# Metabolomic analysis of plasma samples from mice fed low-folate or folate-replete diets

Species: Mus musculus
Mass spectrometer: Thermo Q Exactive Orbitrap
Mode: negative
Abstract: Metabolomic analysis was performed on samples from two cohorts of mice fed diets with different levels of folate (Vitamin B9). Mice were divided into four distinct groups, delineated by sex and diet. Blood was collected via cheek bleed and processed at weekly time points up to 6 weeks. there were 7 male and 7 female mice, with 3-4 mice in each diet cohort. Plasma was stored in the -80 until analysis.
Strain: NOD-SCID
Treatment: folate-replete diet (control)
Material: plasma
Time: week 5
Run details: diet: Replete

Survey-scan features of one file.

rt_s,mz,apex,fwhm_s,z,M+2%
391,570.170,4.1e4,111,-,-
391,149.048,2.7e4,10,-,-
393,330.997,8.1e4,27,-,-
393,253.020,4.2e4,28,-,-
393,201.114,4.1e4,18,-,-
393,166.062,3.0e4,6,-,-
393,371.022,2.6e4,13,-,-
393,175.062,2.4e4,19,-,-
393,277.932,2.3e4,14,-,-
393,136.937,2.2e4,8,-,-
394,182.013,5.8e4,11,-,-
394,166.047,2.7e4,17,-,-
395,229.156,4.1e4,20,-,-
395,152.072,2.6e4,50,-,-
395,196.099,2.4e4,34,-,-
396,221.083,3.1e4,105,-,-
396,185.057,3.0e4,31,-,-
396,311.902,2.5e4,24,-,-
396,489.068,2.2e4,10,-,-
397,495.120,1.1e5,18,1,-
397,348.088,1.0e5,20,-,-
397,411.091,9.7e4,44,-,-
397,172.143,2.5e4,32,-,-
397,136.041,2.4e4,12,-,-
397,299.914,2.3e4,15,-,-
399,170.083,5.2e4,127,-,-
399,390.951,3.3e4,44,-,-
399,166.062,3.0e4,5,-,-
399,301.141,2.9e4,16,-,-
399,439.016,2.1e4,10,-,-
400,144.031,1.3e5,12,-,-
400,467.142,7.4e4,20,-,-
400,126.020,6.9e4,14,-,-
400,294.889,3.2e4,13,-,-
400,296.764,3.1e4,81,-,-
400,114.902,2.8e4,20,-,-
400,150.068,2.5e4,8,-,-
400,340.105,2.4e4,10,-,-
401,194.058,3.7e4,13,-,-
401,264.061,3.0e4,10,-,-
401,895.596,2.8e4,24,-,-
401,641.176,2.7e4,21,-,-
401,82.030,2.2e4,14,-,-
402,242.079,2.2e5,14,1,-
402,249.008,1.4e5,15,-,-
402,210.932,2.5e4,37,-,-
402,105.020,2.3e4,7,-,-
403,630.181,4.8e4,81,-,-
403,141.067,4.5e4,21,-,-
403,613.158,4.5e4,87,-,-
403,221.119,2.3e4,73,-,-
405,308.078,7.0e4,15,-,-
405,120.997,3.0e4,109,-,-
405,166.047,3.0e4,18,-,-
405,192.034,2.4e4,8,-,-
405,359.881,2.2e4,17,-,-
406,180.053,1.0e5,14,-,-
406,124.986,5.6e4,11,-,-
406,163.053,4.3e4,14,-,-
406,167.054,3.5e4,151,-,-
406,367.152,3.3e4,13,-,-
406,454.912,3.2e4,18,-,-
406,124.998,3.0e4,11,-,-
406,159.078,2.8e4,15,-,-
406,178.038,2.3e4,9,-,-
407,303.121,1.9e5,18,1,-
407,376.935,1.8e5,14,1,18
407,74.025,2.3e4,20,-,-
407,374.088,2.3e4,11,-,-
407,822.583,2.2e4,43,-,-
408,301.006,1.4e5,19,-,-
408,125.991,8.8e4,12,-,-
408,344.017,5.2e4,13,-,-
408,374.150,4.8e4,13,-,-
408,778.237,4.6e4,15,-,-
408,285.046,4.5e4,11,-,-
408,752.212,3.2e4,13,-,-
408,224.028,3.1e4,15,-,-
408,223.083,2.7e4,14,-,-
408,97.030,2.6e4,50,-,-
408,123.045,2.3e4,20,-,-
408,422.991,2.2e4,8,-,-
409,101.025,1.6e5,20,-,-
409,223.009,1.3e5,15,-,-
409,300.987,1.1e5,17,-,-
409,298.957,1.0e5,13,-,-
409,79.957,8.2e4,67,-,-
409,199.038,7.6e4,15,-,-
409,202.969,6.7e4,13,-,-
409,289.017,5.8e4,14,-,-
409,203.054,5.2e4,12,-,-
409,229.034,4.1e4,14,-,-
409,122.976,4.0e4,70,-,-
409,318.998,4.0e4,13,-,-
409,203.068,3.9e4,19,-,-
409,241.010,3.8e4,14,-,-
409,144.997,3.2e4,14,-,-
409,187.025,3.1e4,24,-,-
409,201.035,3.0e4,9,-,-
409,166.062,3.0e4,15,-,-
409,348.125,2.5e4,13,-,-
409,352.106,2.4e4,11,-,-
410,345.013,1.8e5,17,1,-
410,113.025,1.4e5,17,-,-
410,267.035,8.6e4,18,-,-
410,367.038,6.8e4,9,-,-
410,163.055,5.9e4,14,-,-
410,335.116,5.6e4,11,-,-
410,172.992,5.4e4,26,-,-
410,366.995,4.3e4,13,-,-
410,222.013,3.2e4,14,-,-
410,291.090,3.2e4,11,-,-
410,404.980,3.0e4,11,-,-
410,225.969,3.0e4,12,-,-
410,371.067,2.7e4,7,-,-
410,291.008,2.3e4,12,-,-
410,329.010,2.2e4,7,-,-
412,234.934,7.9e4,19,-,-
412,163.056,6.1e4,11,-,-
412,145.051,5.8e4,21,-,-
412,71.014,3.7e4,26,-,-
412,120.039,3.3e4,13,-,-
412,125.025,3.1e4,24,-,-
412,299.990,3.0e4,14,-,-
412,210.078,2.4e4,63,-,-
412,614.161,2.1e4,19,-,-
413,125.900,1.2e5,18,-,-
413,173.057,1.1e5,17,-,-
413,165.066,7.2e4,15,-,-
413,167.035,7.2e4,14,-,-
413,199.098,5.5e4,109,-,-
413,159.018,4.5e4,13,-,-
413,83.014,2.9e4,15,-,-
413,264.088,2.7e4,14,-,-
413,166.047,2.7e4,15,-,-
413,369.062,2.2e4,11,-,-
414,141.003,3.6e4,98,-,-
414,378.964,2.9e4,15,-,-
414,266.039,2.4e4,15,-,-
415,172.008,1.8e5,14,-,-
415,569.167,8.1e4,109,-,-
415,130.051,6.5e4,17,-,-
415,305.038,2.2e4,10,-,-
416,153.031,2.5e5,17,-,-
416,265.045,7.8e4,14,-,-
416,173.094,6.5e4,14,-,-
416,226.109,3.3e4,151,-,-
418,216.100,2.1e5,13,1,-
418,207.831,9.5e4,153,-,-
418,236.932,5.3e4,19,-,-
418,219.172,3.5e4,16,-,-
418,183.042,2.3e4,12,-,-
418,868.575,2.2e4,12,-,-
419,146.083,2.3e5,14,-,-
419,205.833,2.2e5,200,-,-
419,203.835,1.9e5,211,-,-
419,230.104,1.3e5,13,-,-
419,436.859,3.2e4,45,-,-
419,397.866,3.0e4,33,-,-
419,377.984,2.7e4,52,-,-
419,185.869,2.5e4,13,-,-
420,250.037,4.1e4,69,-,-
420,279.164,2.9e4,105,-,-
420,357.885,2.8e4,113,-,-
420,279.907,2.7e4,48,-,-
420,361.008,2.6e4,14,-,-
421,234.922,7.3e4,77,-,-
421,474.844,5.1e4,23,1,-
421,293.892,4.9e4,17,-,-
421,257.115,2.2e4,14,-,-
421,161.010,2.2e4,11,-,-
421,484.880,2.2e4,16,-,-
422,174.955,1.6e5,94,-,-
422,156.945,9.1e4,93,-,-
422,710.155,8.2e4,112,1,-
422,320.049,3.9e4,13,-,-
422,390.951,3.1e4,44,-,-
422,221.067,2.9e4,14,-,-
424,215.068,4.1e4,13,-,-
424,172.062,2.8e4,112,-,-
424,172.001,2.8e4,99,-,-
424,135.030,2.7e4,55,-,-
425,294.889,3.0e4,17,-,-
425,166.047,3.0e4,14,-,-
425,224.093,2.7e4,137,-,-
425,299.914,2.5e4,56,-,-
425,314.888,2.1e4,13,-,-
426,155.947,1.2e5,95,-,-
426,370.870,6.0e4,21,-,-
426,392.033,3.3e4,82,-,-
426,327.986,2.3e4,45,-,-
427,293.115,2.1e5,15,1,-
427,206.047,1.8e5,70,-,-
427,75.009,1.0e5,19,-,-
427,788.133,4.0e4,61,-,-
427,157.026,2.6e4,8,-,-
427,199.062,2.1e4,31,-,-
428,320.896,7.9e4,117,-,-
428,143.047,4.3e4,14,-,-
428,233.078,4.2e4,15,-,-
428,319.900,2.6e4,35,-,-
428,241.120,2.6e4,15,-,-
430,128.072,6.7e4,14,-,-
430,281.113,4.4e4,18,-,-
430,151.019,3.4e4,13,-,-
430,262.029,2.9e4,13,-,-
430,360.889,2.8e4,30,-,-
430,70.244,2.8e4,121,-,-
430,180.034,2.6e4,26,-,-
430,292.034,2.3e4,7,-,-
431,290.038,2.5e5,18,-,-
431,255.133,1.7e5,13,1,-
431,420.856,3.4e4,60,-,-
431,168.078,2.2e4,19,-,-
432,171.067,1.6e5,29,-,-
432,151.033,4.2e4,10,-,-
432,217.109,4.0e4,19,-,-
432,197.082,3.7e4,35,-,-
432,254.104,3.7e4,30,-,-
433,390.982,6.8e4,14,-,-
433,194.083,2.8e4,88,-,-
433,325.043,2.1e4,8,-,-
433,362.115,2.1e4,6,-,-
434,173.008,1.3e5,13,-,-
434,152.024,1.1e5,13,-,-
434,195.030,8.5e4,18,-,-
434,327.160,7.2e4,17,-,-
434,634.182,6.4e4,112,-,-
434,371.976,4.5e4,14,-,-
434,260.929,2.4e4,48,-,-
434,190.073,2.2e4,11,-,-
434,152.987,2.1e4,5,-,-
435,364.982,2.1e5,13,1,43
435,372.972,1.7e5,14,1,-
435,248.925,1.2e5,17,-,-
435,312.012,7.2e4,67,-,-
435,213.001,5.0e4,12,-,-
435,239.959,4.8e4,15,-,-
435,108.020,4.6e4,12,-,-
435,654.158,4.4e4,50,-,-
435,166.062,3.2e4,20,-,-
435,117.069,2.9e4,13,-,-
435,359.881,2.6e4,42,-,-
435,216.088,2.4e4,26,-,-
435,172.143,2.3e4,17,-,-
437,294.994,8.7e4,17,-,-
437,116.960,4.3e4,111,-,-
437,366.036,2.6e4,44,-,-
438,134.865,2.2e5,101,-,-
438,250.073,1.6e5,14,1,-
438,250.923,7.3e4,18,-,-
438,151.020,4.9e4,12,-,-
438,450.949,3.4e4,13,-,-
438,179.022,2.3e4,10,-,-
439,358.881,9.9e4,66,-,-
439,355.099,4.5e4,70,-,-
439,254.907,2.2e4,8,-,-
439,128.047,2.1e4,7,-,-
440,173.057,2.4e5,12,-,-
440,181.037,7.6e4,12,-,-
440,219.941,2.5e4,66,-,-
441,253.118,5.0e4,10,-,-
441,165.077,4.1e4,11,-,-
441,164.036,3.3e4,125,-,-
441,304.067,3.0e4,12,-,-
443,282.085,2.1e5,16,1,-
443,155.047,6.2e4,14,-,-
443,181.062,2.4e4,31,-,-
443,319.068,2.4e4,14,-,-
443,245.115,2.1e4,8,-,-
444,404.940,1.2e5,12,1,-
444,184.062,5.0e4,150,-,-
444,227.104,3.5e4,23,-,-
444,78.967,2.9e4,33,-,-
444,458.841,2.9e4,44,-,-
444,482.917,2.8e4,7,-,-
444,151.052,2.3e4,45,-,-
444,174.978,2.2e4,8,-,-
445,326.962,1.3e5,12,-,-
445,204.914,7.0e4,49,-,-
445,154.000,3.8e4,10,-,-
446,300.040,8.4e4,56,-,-
446,154.049,4.9e4,12,-,-
446,197.013,3.6e4,12,-,-
446,175.073,3.0e4,11,-,-
447,187.098,1.5e5,17,1,-
447,325.145,9.0e4,13,-,-
447,272.019,4.0e4,62,-,-
447,313.932,3.9e4,73,-,-
447,491.992,3.5e4,70,-,-
447,185.046,2.6e4,81,-,-
447,132.067,2.4e4,11,-,-
449,288.022,1.6e5,12,-,-
449,140.072,1.2e5,140,-,-
449,402.135,5.9e4,13,-,-
449,260.013,3.8e4,11,-,-
449,215.104,3.0e4,23,-,-
449,298.094,3.0e4,14,-,-
449,650.142,2.8e4,44,-,-
449,325.986,2.7e4,11,-,-
449,198.078,2.4e4,8,-,-
449,294.036,2.3e4,8,-,-
449,314.888,2.2e4,21,-,-
450,251.102,2.2e5,10,1,-
450,257.116,6.8e4,11,-,-
450,869.519,4.1e4,15,-,-
450,172.143,2.5e4,7,-,-
450,300.073,2.5e4,12,-,-
450,284.025,2.2e4,18,-,-
450,240.144,2.1e4,6,-,-
452,140.979,5.5e4,117,-,-
452,215.141,2.6e4,10,-,-
453,249.008,1.2e5,17,-,-
453,235.954,3.6e4,68,-,-
453,223.109,2.1e4,21,-,-
455,187.109,1.8e5,12,1,-
455,317.113,4.2e4,8,-,-
455,870.218,3.7e4,21,-,-
455,280.028,2.7e4,38,-,-
455,138.942,2.6e4,103,-,-
455,277.932,2.3e4,73,-,-
457,151.062,1.1e5,11,-,-
457,870.020,6.3e4,11,-,-
457,967.023,5.5e4,31,-,-
457,159.030,3.5e4,15,-,-
457,376.072,3.0e4,11,-,-
458,269.115,1.7e5,13,1,-
458,966.578,1.3e5,32,-,-
458,215.093,6.1e4,140,-,-
458,271.094,4.0e4,21,-,-
458,210.078,2.7e4,17,-,-
458,259.083,2.2e4,36,-,-
459,795.242,1.2e5,13,1,-
459,308.014,1.0e5,18,-,-
459,323.988,3.9e4,17,-,-
459,333.013,3.7e4,10,-,-
459,967.133,3.4e4,15,-,-
459,311.115,2.9e4,142,-,-
461,432.010,1.4e5,13,1,-
461,405.106,1.2e5,12,1,-
461,218.023,1.1e5,15,-,-
461,966.800,9.5e4,25,-,-
461,414.000,9.3e4,13,-,-
461,369.111,8.3e4,17,-,-
461,217.120,6.2e4,13,-,-
461,294.889,3.7e4,62,-,-
461,243.045,3.5e4,14,-,-
461,244.120,3.0e4,135,-,-
461,384.001,2.7e4,12,-,-
461,211.135,2.2e4,42,-,-
462,212.076,1.7e5,15,-,-
462,163.041,1.1e5,14,-,-
462,966.690,1.1e5,18,-,-
462,401.183,9.9e4,14,-,-
462,399.098,9.5e4,11,1,-
462,310.130,7.3e4,126,-,-
462,966.912,7.0e4,21,-,-
462,415.133,6.4e4,11,-,-
462,413.137,6.2e4,15,-,-
462,258.015,5.2e4,18,-,-
462,427.088,4.8e4,12,-,-
462,342.044,4.7e4,8,-,-
462,142.999,3.4e4,21,-,-
462,172.071,3.0e4,13,-,-
462,136.937,2.8e4,68,-,-
462,483.960,2.4e4,13,-,-
462,199.062,2.3e4,33,-,-
462,861.556,2.2e4,44,-,-
462,424.027,2.1e4,9,-,-
463,168.078,1.7e5,14,-,-
463,189.091,1.1e5,14,-,-
463,208.994,1.0e5,12,-,-
463,119.035,6.6e4,14,-,-
463,391.093,5.3e4,17,-,-
463,594.212,5.2e4,11,-,-
463,409.125,3.6e4,11,-,-
463,386.183,3.5e4,79,-,-
463,285.975,3.5e4,10,-,-
463,461.978,3.3e4,13,-,-
463,442.038,3.2e4,14,-,-
463,302.056,3.1e4,11,-,-
463,311.903,3.1e4,67,-,-
463,358.004,3.0e4,13,-,-
463,181.064,2.8e4,9,-,-
463,336.022,2.7e4,12,-,-
463,521.945,2.7e4,9,-,-
463,245.115,2.6e4,12,-,-
463,155.002,2.6e4,12,-,-
463,362.019,2.5e4,9,-,-
463,431.107,2.4e4,9,-,-
463,604.239,2.4e4,6,-,-
463,260.040,2.4e4,14,-,-
464,242.042,2.5e5,17,-,-
464,119.050,6.6e4,14,-,-
464,869.618,6.4e4,20,-,-
464,421.080,5.1e4,12,-,-
464,304.982,4.9e4,12,-,-
464,403.178,4.1e4,12,-,-
464,242.962,2.6e4,89,-,-
464,805.268,2.5e4,11,-,-
